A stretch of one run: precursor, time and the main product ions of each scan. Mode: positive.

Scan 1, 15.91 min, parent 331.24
mz,intensity
134.1742,158
142.1038,89
142.9933,60
152.9739,312
161.1247,120
198.2272,83
201.1703,96
205.1227,150
207.2375,104
215.1802,93
216.1183,78
217.0043,61
259.0568,76
270.9911,310
273.2585,999
281.2550,80
284.7327,94
289.3494,77
293.1830,94
294.3502,145
295.1798,90
298.9240,116
302.8561,261
309.8298,216
313.1025,871
318.2999,68
321.6895,62
322.3906,60

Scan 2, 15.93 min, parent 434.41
mz,intensity
164.0438,73
204.1867,102
207.1358,38
232.2655,36
263.0988,46
284.1090,86
319.2872,36
320.1189,45
333.1956,82
343.6864,82
344.3431,342
345.3187,130
349.3693,89
370.3714,37
381.1698,36
388.4178,101
389.3061,47
390.2033,349
391.3610,58
396.1013,75
398.2878,999
399.4171,355
402.3255,242
403.2713,53
406.0908,161
416.1266,483
417.3740,106
430.3165,76

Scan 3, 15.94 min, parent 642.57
mz,intensity
182.1414,30
249.2683,53
266.9456,76
295.0925,193
296.1676,52
308.3796,51
371.2430,38
380.2497,364
381.3156,53
388.2021,285
389.1619,113
398.1749,38
410.2504,763
411.3454,189
415.1165,37
438.2462,79
470.2905,111
495.1474,61
501.2642,999
502.3112,286
509.3185,48
536.3938,89
557.4010,563
558.4625,165
583.2868,37
606.3264,42
607.2610,41
624.3193,87

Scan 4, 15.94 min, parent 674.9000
mz,intensity
269.1477,222
299.0664,254
349.2977,379
395.2767,423
398.2170,278
427.2110,207
446.4116,316
447.3485,577
448.2481,928
450.3317,295
470.3029,281
475.2652,230
482.2847,860
483.1091,999
509.5033,209
510.4760,760
580.3669,234
615.2328,264
628.6798,246
632.9207,326
638.4009,252
639.3087,320
641.8248,241
642.5528,213
643.2637,310
644.8319,226
656.3630,467
657.4214,873

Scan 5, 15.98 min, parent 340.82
mz,intensity
105.1324,87
127.9425,119
131.1097,128
138.0517,127
161.1828,121
164.1330,342
176.9150,124
194.1018,168
213.9978,115
215.9499,196
223.9819,120
224.9644,72
237.9707,130
239.2974,291
268.8227,82
271.1118,308
273.3409,204
276.9471,202
279.0517,145
292.2493,116
300.0814,231
304.2164,543
308.3470,380
322.3548,999
323.2021,362
324.1192,481
324.8435,318
332.2643,80

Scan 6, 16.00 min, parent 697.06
mz,intensity
327.3116,104
349.3391,48
371.2290,999
393.2101,147
394.3298,22
583.5065,17
616.8174,12
660.1401,11
661.3114,75
665.4297,20
678.1543,59
679.2727,23
680.3374,12

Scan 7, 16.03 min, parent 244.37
mz,intensity
94.9444,174
117.9681,74
143.1395,58
153.9256,37
160.1791,135
172.9516,119
174.2104,87
176.0664,107
184.1239,94
185.1790,356
186.1884,107
188.2032,125
190.9015,362
192.7672,352
199.0368,499
200.9623,48
209.2214,290
212.1999,97
217.0121,261
227.2054,999
230.1350,130

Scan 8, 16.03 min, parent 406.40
mz,intensity
153.9818,87
162.0248,37
178.1569,77
204.8465,41
222.9528,45
230.8934,35
237.0726,366
251.2457,31
268.7454,39
274.8146,31
278.1832,45
303.9049,77
310.2143,28
316.3127,241
318.6700,62
345.7388,47
347.1352,32
353.4224,81
368.3328,97
370.2290,999
371.2039,116
374.3479,146
379.3970,53
387.6858,142
388.3091,610
389.2704,129
390.1526,75
392.2252,69

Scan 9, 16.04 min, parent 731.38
mz,intensity
313.2956,18
384.1793,13
493.3706,154
494.4109,31
502.9451,16
565.4501,54
566.5445,19
583.4872,34
584.4484,14
585.5036,15
593.8187,15
624.2663,19
649.4171,159
650.4197,96
651.2306,15
671.4015,999
672.4196,482
673.5924,98
686.8506,13
687.6913,27
688.5464,14
693.1755,108
694.1454,60
695.1887,69
699.3033,38
700.5636,16
702.2045,13
713.3990,45

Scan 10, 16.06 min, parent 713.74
mz,intensity
316.2409,20
351.3190,64
361.2570,109
362.2741,20
384.3023,27
385.2300,63
415.3818,24
416.1853,20
419.3384,31
464.3620,999
465.4061,205
470.3866,361
471.4812,86
498.2828,27
516.4449,156
517.4203,27
529.4275,41
563.1520,21
624.4874,106
625.6215,41
628.4572,20
652.5336,20
668.5233,371
669.5985,195
677.2529,212
678.3582,71
695.5110,41
696.6084,61

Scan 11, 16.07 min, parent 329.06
mz,intensity
121.0214,199
151.0168,177
177.9268,216
179.0435,175
186.0273,161
187.0026,253
200.0356,196
200.9005,192
211.2530,161
217.0024,102
220.2652,436
229.8182,128
238.1791,156
243.0960,106
252.9947,343
259.1455,164
287.3494,183
293.2246,999
294.0336,413
297.2885,414
299.0381,155
299.7395,315
300.8514,429
308.1281,318
308.8409,201
311.3260,449
319.7234,202
322.3937,155

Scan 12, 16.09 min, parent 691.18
mz,intensity
350.2985,174
351.1706,23
363.3570,34
364.3297,137
368.1922,25
376.4373,29
377.6921,42
379.3098,34
380.2510,43
382.1964,999
388.3167,32
397.4682,94
398.6843,132
400.3594,97
403.1647,37
425.1294,28
427.3771,23
463.1671,25
464.1824,61
465.3347,33
479.3143,23
529.5753,35
646.6887,24
658.6736,56
659.4218,223
672.1985,62
673.1081,84
674.3783,37

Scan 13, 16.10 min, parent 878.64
mz,intensity
313.2787,21
370.2529,23
404.2247,29
422.2603,30
435.4931,28
497.4082,111
503.3874,37
507.2912,28
560.4575,234
561.4258,49
575.3798,24
588.2987,86
589.3236,26
606.3716,41
619.8353,21
624.4479,999
625.4664,295
733.4872,20
737.4910,74
738.6560,27
747.4807,46
748.7178,30
749.6958,19
841.3468,31
842.4326,22
850.6780,23
860.5363,787
861.5200,344

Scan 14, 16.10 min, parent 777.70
mz,intensity
272.2289,18
316.1469,81
384.3094,45
385.2585,43
415.3244,93
416.3278,30
425.2458,125
426.3504,17
441.2888,29
456.3440,679
457.5209,140
470.2429,24
484.3051,57
485.2788,18
502.2393,107
515.3693,87
528.3743,999
529.4457,260
568.3403,41
569.3602,40
586.4468,59
587.5029,34
641.4276,19
717.4219,23
718.4923,21
719.4745,23
759.3788,75
760.4878,47

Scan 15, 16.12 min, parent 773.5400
mz,intensity
313.2219,86
314.3125,31
370.1972,108
371.3161,36
397.1813,28
398.1183,14
454.2538,51
455.3779,25
482.1712,46
483.2849,20
493.3634,999
494.3351,405
495.3376,64
509.3205,46
510.3600,23
537.4413,15
547.3884,21
548.3754,16
565.3899,468
566.3826,241
567.3862,46
583.3493,75
584.4576,33
643.4216,14
644.3029,14
713.5490,18

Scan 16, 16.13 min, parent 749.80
mz,intensity
351.7258,145
371.4265,155
382.3394,206
447.7839,187
507.3390,596
509.2422,141
521.2690,613
523.5840,281
579.4190,163
603.1921,153
621.2789,488
635.2552,250
636.6121,284
651.6310,289
667.8168,198
671.4976,339
672.5616,716
673.3782,999
689.5425,286
705.7196,308
711.3798,260
712.5371,231
713.3566,710
714.2762,524
716.4482,149
717.5538,438
731.3199,911
732.4203,345

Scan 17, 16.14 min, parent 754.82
mz,intensity
337.2580,150
377.3436,289
387.9163,171
406.2472,577
417.2792,177
439.7967,169
467.1283,147
476.4895,148
481.5044,151
487.1653,369
498.3925,249
525.7417,186
608.4108,160
610.0953,172
669.5636,165
681.4618,224
682.6864,256
694.2051,191
695.3547,187
702.2737,169
717.7849,161
718.3939,206
719.3191,292
722.1222,358
723.5801,504
735.6239,999
736.4520,742
737.3367,928

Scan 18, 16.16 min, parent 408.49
mz,intensity
178.1730,224
179.1232,77
237.9986,99
251.3052,94
255.9496,91
268.2026,79
283.8488,150
292.1658,102
292.8372,101
294.6788,75
296.2369,123
305.3363,98
316.2763,279
317.1976,88
324.3185,122
349.3781,102
362.3734,109
370.2788,943
371.3094,387
372.3694,519
375.2227,105
376.3145,327
377.3819,143
378.1849,291
385.4510,133
390.2113,999
391.3152,277
392.0302,206

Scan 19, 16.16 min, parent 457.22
mz,intensity
166.0858,122
202.1289,245
222.8212,126
259.1854,106
321.6689,106
329.1213,195
339.0881,87
340.8258,83
342.2271,95
359.2362,88
360.3001,588
365.2506,221
375.2542,161
384.2263,999
397.3546,193
398.2733,120
399.8708,96
401.3577,117
411.3542,151
412.1906,383
413.0605,98
421.2231,275
425.0612,433
427.1930,99
439.0229,910
443.3821,234
447.9172,541
454.9275,153

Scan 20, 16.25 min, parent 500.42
mz,intensity
209.2504,11
237.2241,25
254.2443,27
255.2701,35
272.2839,405
368.1801,23
424.2713,12
449.8143,32
450.4479,114
464.1049,16
468.2234,801
469.5020,13
482.2757,999
483.1840,19
491.1972,11

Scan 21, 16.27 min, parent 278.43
mz,intensity
95.1339,257
95.9445,112
109.1319,120
110.1028,179
127.9124,100
131.0414,94
136.1647,94
136.9500,189
138.1226,133
147.1421,165
149.0464,293
166.0022,111
175.1682,269
180.1353,265
194.2109,125
204.2216,163
217.9637,249
219.0993,449
224.0239,204
230.0766,98
243.2778,278
249.0034,127
250.0748,999
251.2546,98
252.8061,228
260.1619,418
261.1255,833
262.7639,113

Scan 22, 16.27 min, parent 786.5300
mz,intensity
313.1904,69
370.2910,96
378.2820,24
379.2106,18
410.8848,28
450.2697,33
468.2679,79
469.3140,25
493.3288,999
494.2917,258
496.2213,38
509.2372,93
551.4689,23
561.4226,35
565.3732,143
566.4938,51
579.3871,430
580.3531,97
583.3759,233
584.4597,44
597.4840,35
643.5964,23
657.3706,29
741.6008,16
743.4866,15
754.4241,17
768.3967,36
769.6031,29

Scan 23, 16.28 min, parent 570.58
mz,intensity
209.1054,35
274.1284,35
312.3384,26
330.1370,999
331.2761,239
344.2280,43
356.1685,381
357.3025,57
368.2802,35
373.3944,40
412.1815,325
413.2986,66
418.3044,97
419.3264,36
423.1883,23
440.2823,664
441.3255,185
454.0976,72
455.2855,44
458.4592,79
459.3982,23
472.4819,36
510.1255,51
525.3713,228
526.3069,124
532.2806,37
552.4460,58
553.2997,31

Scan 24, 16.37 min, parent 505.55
mz,intensity
250.9952,50
265.1528,75
277.2380,68
279.1673,82
287.1485,30
293.3276,51
333.2275,37
335.2302,70
347.2825,30
349.3420,199
357.4225,42
361.3008,136
363.2850,174
375.2663,235
385.3499,32
389.4542,143
393.3988,45
399.3260,38
403.4030,50
407.3366,103
417.4857,40
421.3138,191
435.3396,170
449.2939,37
469.4326,464
470.5737,58
487.3958,999
488.4290,107

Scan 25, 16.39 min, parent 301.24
mz,intensity
112.9596,87
131.0625,95
144.9027,54
156.9026,129
161.1839,95
171.1783,99
173.2172,194
185.1402,114
186.8735,185
191.1628,63
194.7814,56
199.1084,185
223.1263,107
229.0195,54
231.1921,55
240.2798,667
241.2038,341
243.0367,74
250.9085,144
255.2210,379
256.2064,119
259.2131,74
265.2244,298
268.7823,175
272.7550,178
283.2034,999
287.1412,64
292.1561,119

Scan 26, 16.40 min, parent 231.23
mz,intensity
69.0490,33
105.1178,94
107.0696,63
110.9170,74
118.1247,27
118.9075,28
128.8359,79
132.0247,37
132.8827,68
147.0966,306
151.9851,128
153.1894,85
157.1782,93
160.8706,247
163.1199,60
169.0850,67
171.1183,39
173.0881,80
175.0841,33
176.9188,59
185.0646,153
187.1644,130
195.2165,59
201.1927,41
202.9977,367
213.0825,999
216.1104,49
216.7957,64

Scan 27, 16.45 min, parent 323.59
mz,intensity
112.9769,23
152.9463,15
191.1682,17
191.9985,14
220.9735,11
227.1715,12
233.0722,58
249.0971,19
251.1969,999
252.2430,169
256.9623,12
260.9373,22
280.2499,10
281.2372,11
287.2766,15
291.2458,87
292.2154,129
299.1490,14
305.1884,162
307.9905,28

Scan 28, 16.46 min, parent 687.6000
mz,intensity
261.9235,39
281.1910,65
302.1714,175
303.1978,47
315.1664,68
380.2160,39
401.3733,54
402.1869,29
412.2536,56
426.4398,58
427.4241,46
439.0053,34
453.3198,39
463.1728,251
464.2218,54
516.5259,47
517.4606,36
518.4677,31
523.3521,945
524.4329,367
544.2324,172
545.3226,85
561.3922,62
606.4963,51
651.1570,999
652.1958,364
655.4974,32
669.4924,30

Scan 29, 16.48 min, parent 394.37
mz,intensity
119.0532,32
133.0457,23
134.9572,34
136.1313,24
147.0768,244
149.0639,31
161.1719,22
164.0744,394
165.0597,193
177.1392,184
182.1185,171
193.8378,16
206.0452,17
218.1523,25
230.1923,15
268.2770,20
276.0659,27
290.1976,60
302.2256,16
312.1108,15
335.2221,18
336.2608,15
340.3641,157
350.4051,24
358.1910,687
359.2643,72
376.2806,999
377.1852,21

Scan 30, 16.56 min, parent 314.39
mz,intensity
106.0561,20
109.0938,17
126.0073,187
144.0853,15
149.0557,30
149.8570,23
156.1244,19
187.1651,185
199.1420,27
201.8669,22
204.9806,52
205.7992,114
254.1817,19
258.1162,17
264.0306,263
265.1391,139
268.2387,36
278.0873,54
282.0825,955
283.9785,18
285.2549,57
286.2289,39
295.3427,142
295.9649,999
296.8964,51
297.8504,78
300.9510,24
306.2264,38

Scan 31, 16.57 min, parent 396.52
mz,intensity
133.1016,26
148.0559,51
149.0694,60
159.1862,47
164.1084,65
177.1748,92
182.0804,43
184.1434,79
219.7904,27
227.1922,24
243.1147,34
263.3127,28
292.1484,44
314.1585,23
324.2287,176
331.1783,23
336.3510,21
337.2501,32
342.1627,897
358.2036,86
359.3492,72
360.3053,122
361.3914,78
364.1349,33
366.4124,50
374.6664,32
378.1620,999
379.3078,70

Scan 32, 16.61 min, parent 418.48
mz,intensity
162.1445,26
170.1189,26
177.2072,35
194.2386,50
200.9431,40
204.1265,29
206.0934,46
248.9800,35
251.2324,337
259.3257,35
267.8004,63
270.2065,96
280.1735,36
318.3073,65
320.3641,199
328.1971,118
339.9334,37
344.9844,62
358.3427,999
368.3659,28
375.7527,68
380.1674,177
382.3395,335
383.3585,60
388.4803,111
400.0899,175
401.3280,44
408.8886,137

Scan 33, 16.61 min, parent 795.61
mz,intensity
327.3417,230
328.3066,49
359.3530,21
362.3638,84
363.4104,26
393.1963,877
394.2652,136
425.3380,626
426.3627,117
459.1998,314
460.2215,74
491.2590,999
492.2789,278
656.3495,25
659.5367,29
666.3116,98
667.4992,53
680.6460,23
697.3645,519
698.4670,423
699.5056,65
735.5087,26
759.4705,32
763.4086,679
764.3937,267
777.2118,41
778.4469,47
795.6133,53

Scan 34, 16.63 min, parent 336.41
mz,intensity
109.0234,34
150.1597,28
157.9729,94
162.0203,32
173.9310,33
179.2036,31
183.9975,66
194.1613,26
202.0007,32
206.9079,37
224.1809,47
238.0198,72
248.1336,31
251.1013,999
252.1717,130
252.8388,60
254.2961,31
258.1343,161
276.7747,55
293.3386,28
298.2081,36
304.2419,78
308.2724,51
311.8310,25
312.7308,39
318.2025,584
319.1772,166
321.8775,27

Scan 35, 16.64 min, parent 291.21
mz,intensity
92.9652,61
97.0104,165
111.0394,180
125.1118,25
128.0869,20
128.9762,20
134.9726,20
146.8545,26
149.1299,37
161.0889,19
166.0312,28
166.9213,97
171.0021,18
175.1748,28
176.9425,39
193.1087,30
203.0076,30
220.8409,23
235.2706,21
249.1881,999
249.8010,30
251.2738,42
255.1213,100
258.2595,83
258.9895,840
273.1852,395
281.0708,33
283.1660,28

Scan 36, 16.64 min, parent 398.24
mz,intensity
148.1262,42
149.1920,72
150.1495,14
166.1077,143
168.1172,44
177.1568,68
184.1857,14
201.0574,16
209.1578,19
227.2819,39
243.2591,15
267.3250,13
268.2000,15
274.2015,34
279.2703,21
289.2421,16
292.1643,27
324.3922,163
326.1826,20
338.3771,13
342.2210,721
344.1968,158
352.2858,14
358.1776,14
360.3341,135
362.2642,72
368.7296,15
380.2761,999

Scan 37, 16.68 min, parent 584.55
mz,intensity
223.0891,124
224.1835,22
232.0013,20
274.2236,84
281.1162,20
301.9369,14
344.2024,999
345.3300,307
357.2598,12
415.0174,18
419.3883,19
420.4604,10
425.6580,13
426.3450,128
427.2598,28
432.1716,50
433.3408,25
448.4324,22
454.2375,298
455.3254,117
471.4239,26
472.2695,43
524.4506,17
525.3645,25
547.1813,14
549.4042,12
566.2495,25
566.9492,14

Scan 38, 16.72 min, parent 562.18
mz,intensity
208.1133,116
212.8710,104
261.8883,209
277.3099,212
310.2775,128
333.2925,233
334.0676,312
343.6703,103
359.1063,94
380.3101,168
391.2919,167
392.1112,155
416.3716,91
423.7656,118
447.4082,212
460.1166,108
501.5012,114
502.3369,188
520.4043,93
524.4044,231
526.4945,345
529.3566,187
530.3663,381
533.5751,248
543.4076,386
544.3068,999
545.2717,146
546.3143,114

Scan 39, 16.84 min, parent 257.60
mz,intensity
86.0454,44
87.9603,999
89.0176,329
90.0054,37
101.9762,185
103.0111,114
170.0189,25
174.2237,18
197.2354,22
199.2071,12
201.2146,31
213.1733,40
229.2672,25
230.0729,18
239.1856,78
240.1067,13

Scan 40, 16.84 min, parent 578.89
mz,intensity
313.2686,834
332.3250,161
348.0556,175
349.2302,796
350.2274,999
351.2664,436
352.1168,162
353.3729,160
374.0235,156
375.0356,293
409.4039,293
436.5365,198
448.2646,332
449.2731,212
451.3520,155
458.6651,236
466.2132,168
506.0095,275
514.7772,168
541.4080,162
542.3815,378
543.2253,422
547.0626,237
548.0637,188
551.2647,260
560.2572,539
561.2408,709
562.5186,351

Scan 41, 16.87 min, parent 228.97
mz,intensity
81.0929,10
91.0153,13
99.0603,20
102.9671,23
104.8739,158
107.9844,176
130.1663,26
131.0846,15
146.8170,32
150.9464,999
155.0393,84
158.9807,30
165.1890,11
166.8338,23
168.0830,11
171.0129,14
173.0697,150
178.8435,13
185.8648,47
187.0549,57
201.2316,39
211.0098,184
216.9614,80
218.9324,21

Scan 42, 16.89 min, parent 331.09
mz,intensity
97.0476,86
119.1607,95
133.0971,60
160.9088,61
172.9535,95
176.9688,124
187.0894,117
203.1038,99
215.1518,60
223.0531,116
226.0511,93
233.0211,59
252.9086,389
254.7954,130
258.1807,150
259.2131,227
271.0717,122
273.1688,139
277.1504,72
285.2975,132
287.3064,148
295.1217,152
299.0458,473
302.7778,145
312.2924,241
313.2144,999
318.6934,245
323.1243,268

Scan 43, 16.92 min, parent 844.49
mz,intensity
313.1666,17
370.2769,101
371.3433,15
378.1782,21
415.4857,16
469.2811,240
470.2767,52
495.3974,13
510.2753,37
526.2872,328
527.2863,85
548.4090,21
554.1771,125
555.1699,23
564.1918,35
565.3492,16
583.2670,13
585.2553,18
678.5400,18
696.4148,999
697.4534,419
715.4596,61
716.4813,20
784.4861,14
813.4797,21
825.7021,19
826.4768,30
827.5077,23

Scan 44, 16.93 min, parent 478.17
mz,intensity
140.1291,61
208.0174,69
249.1800,661
251.0588,714
270.9862,57
291.2235,125
292.0721,43
295.2386,59
296.1956,69
308.2688,139
349.2950,61
381.3774,102
384.3473,66
388.2222,57
402.2164,65
403.0960,80
405.2519,71
418.2275,86
432.2146,159
434.3182,98
438.7294,64
442.2646,53
446.2971,132
448.4216,93
449.2852,81
454.9630,52
459.3362,114
460.2362,999

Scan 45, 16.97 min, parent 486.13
mz,intensity
155.9253,95
180.0518,20
257.1320,63
258.2794,22
273.8829,16
302.1778,23
329.1409,17
361.2563,16
369.8026,47
372.1453,999
385.7188,17
397.1974,16
404.4072,24
421.2039,22
422.3163,37
426.0627,18
430.1686,22
433.0449,18
446.4018,27
449.4327,29
450.2256,118
451.3371,32
457.0280,26
458.2636,59
467.2952,35
468.4064,25
470.9868,26
476.7028,37

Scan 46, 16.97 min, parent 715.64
mz,intensity
222.1339,20
313.1766,175
314.2072,162
315.3034,22
370.2523,193
371.2260,186
372.2165,53
493.2834,491
494.3194,999
495.3537,368
496.4893,32
509.3044,23
510.3037,52
511.4106,31
538.4692,22
548.3185,54
549.3308,26
565.3917,181
566.3875,568
567.3911,278
568.4127,38
585.3986,28
586.3262,22
595.4001,24
596.3672,70
597.3737,24
696.4595,55
697.4869,29

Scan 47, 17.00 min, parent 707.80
mz,intensity
336.3597,219
379.4539,124
435.8794,137
451.5518,158
472.3141,147
479.3289,134
480.4807,197
481.8672,125
493.1248,202
493.7584,225
497.0371,152
536.4229,145
538.1812,327
540.4301,156
542.4120,166
555.3477,123
572.0007,195
578.0994,172
595.2933,322
647.9385,200
650.7156,149
661.8727,999
671.1683,181
672.4739,330
675.4592,150
677.2183,127
689.4355,974
690.2222,597

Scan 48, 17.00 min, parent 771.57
mz,intensity
303.3545,138
327.3372,249
338.1882,93
362.1409,167
369.1766,778
370.3097,84
393.2617,799
394.3209,172
401.2930,328
425.3075,435
426.4852,145
435.3525,291
459.1917,348
460.3081,89
466.5549,100
467.2416,849
468.3140,150
491.2669,976
492.3865,216
642.6238,125
673.3770,999
674.3817,650
675.5717,96
713.4403,774
739.4390,971
740.5012,408
741.5261,67
753.4783,80

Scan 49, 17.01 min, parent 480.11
mz,intensity
251.1230,999
252.2440,119
253.0065,18
276.1057,27
310.0930,11
332.0049,11
336.2075,30
344.2215,18
352.3281,14
365.4362,45
401.4530,12
402.8115,10
417.2397,18
419.3524,58
420.4159,32
443.2434,30
444.0769,12
447.2437,39
448.3370,38
451.3989,32
452.4056,19
457.2687,15
461.1839,85
462.2428,139
471.2319,12

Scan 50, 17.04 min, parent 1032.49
mz,intensity
574.4188,57
575.4026,34
617.3018,36
619.6381,35
620.3950,168
621.3895,95
662.2248,30
690.3815,25
691.4064,18
728.2677,114
729.4499,359
730.3278,999
731.3610,328
758.2321,30
760.5309,20
776.2690,51
777.3131,26
788.4706,18
789.3401,48
876.4254,60
877.3563,154
878.3667,72
919.4808,18
963.1337,53
985.4030,30
986.4213,111
987.5675,67
1014.3804,29

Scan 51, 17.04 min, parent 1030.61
mz,intensity
478.3609,17
563.4703,14
574.4808,44
615.1873,40
620.4325,172
621.5436,55
661.2871,15
690.3574,13
712.1376,14
728.3181,999
729.2995,293
756.1886,26
774.2828,70
775.2269,23
787.3322,50
844.2240,16
847.3545,15
874.7479,18
875.3999,134
876.3523,51
896.3954,16
917.3790,27
961.5013,44
962.5544,16
984.4045,99
985.3549,63
1012.4617,21
1013.5192,15

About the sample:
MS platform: LTQ Advantage Max spectrometer
This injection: run type: standard; method: LTQ Advantage Max
Dataset: Cyanobacteria, secondary metabolites
MassIVE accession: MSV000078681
